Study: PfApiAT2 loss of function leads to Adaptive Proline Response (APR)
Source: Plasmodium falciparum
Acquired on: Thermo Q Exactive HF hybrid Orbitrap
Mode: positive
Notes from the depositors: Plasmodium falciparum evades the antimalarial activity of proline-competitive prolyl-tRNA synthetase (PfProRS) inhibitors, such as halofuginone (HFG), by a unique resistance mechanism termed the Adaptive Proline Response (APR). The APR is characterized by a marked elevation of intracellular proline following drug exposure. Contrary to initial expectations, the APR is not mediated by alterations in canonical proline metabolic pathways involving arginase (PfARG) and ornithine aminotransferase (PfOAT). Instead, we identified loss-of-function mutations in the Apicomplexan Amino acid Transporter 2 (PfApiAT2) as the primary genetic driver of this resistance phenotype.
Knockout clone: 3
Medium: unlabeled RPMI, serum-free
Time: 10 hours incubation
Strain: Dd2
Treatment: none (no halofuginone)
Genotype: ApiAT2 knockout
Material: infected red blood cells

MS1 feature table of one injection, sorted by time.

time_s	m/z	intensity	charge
760	161.969	3.1e5	-
760	144.982	7.0e5	-
760	181.988	3.7e5	-
760	143.959	3.7e5	-
760	146.980	2.9e5	-
761	129.139	3.6e6	-
761	118.086	1.1e6	-
762	129.139	3.8e6	-
762	102.128	1.8e6	-
764	129.139	3.7e6	-
764	72.081	1.2e6	-
764	187.219	2.7e5	-
765	118.065	6.2e5	-
765	214.100	3.6e5	1
765	118.086	1.1e6	-
765	112.112	8.6e5	-
766	102.128	1.8e6	-
766	72.081	1.2e6	-
766	100.112	2.7e5	-
768	129.139	3.7e6	-
769	72.081	1.1e6	-
769	118.065	5.9e5	-
769	124.087	3.3e5	-
771	186.213	5.9e5	-
771	214.079	4.0e5	-
771	118.086	1.1e6	-
771	187.218	2.7e5	-
771	129.139	3.7e6	-
772	118.065	6.1e5	-
772	102.128	1.7e6	-
772	118.086	1.1e6	-
773	124.087	3.1e5	-
773	125.986	1.0e6	-
773	186.214	6.1e5	-
773	146.160	3.2e5	-
773	186.214	4.9e5	-
773	72.081	1.1e6	-
774	100.112	3.0e5	-
774	129.139	3.7e6	-
774	83.060	3.2e5	-
776	72.081	1.0e6	-
776	84.960	4.2e5	-
776	187.219	2.8e5	-
777	129.139	3.5e6	-
778	72.081	1.1e6	-
778	118.065	6.7e5	-
778	124.087	3.6e5	-
778	146.160	2.9e5	-
779	186.213	5.6e5	-
780	214.099	4.2e5	-
781	104.107	3.2e6	-
782	102.128	1.7e6	-
782	118.086	1.5e6	-
782	141.958	1.1e6	-
782	140.961	7.2e5	-
782	181.988	4.9e5	-
782	143.959	4.2e5	-
782	158.972	3.1e5	-
782	146.980	3.1e5	-
783	104.107	3.2e6	1
783	184.986	6.3e5	-
784	72.081	8.9e5	-
784	129.139	3.3e6	-
784	112.112	7.7e5	-
785	186.214	6.0e5	-
785	124.087	3.4e5	-
786	72.081	1.0e6	-
787	129.139	3.5e6	-
788	102.128	1.6e6	-
789	187.218	2.8e5	-
789	72.081	1.0e6	-
791	118.065	6.8e5	-
791	72.081	9.7e5	-
791	186.213	6.2e5	-
791	187.219	2.8e5	-
791	146.159	2.8e5	-
791	129.139	3.2e6	-
791	75.100	1.2e6	-
791	102.128	1.6e6	-
793	102.128	1.7e6	-
793	118.065	6.1e5	-
794	72.081	1.1e6	-
794	129.139	3.3e6	-
795	112.112	7.5e5	-
796	118.065	5.8e5	-
796	118.086	1.1e6	-
797	187.218	2.9e5	-
797	141.958	1.1e6	-
797	118.086	1.1e6	-
797	72.081	9.3e5	-
799	118.086	1.1e6	-
800	75.100	1.0e6	-
800	118.065	5.2e5	-
801	279.686	2.4e6	2
801	75.100	1.1e6	-
801	129.139	3.2e6	-
801	102.128	1.7e6	-
801	72.081	9.0e5	-
802	214.081	3.4e5	-
802	118.086	1.2e6	-
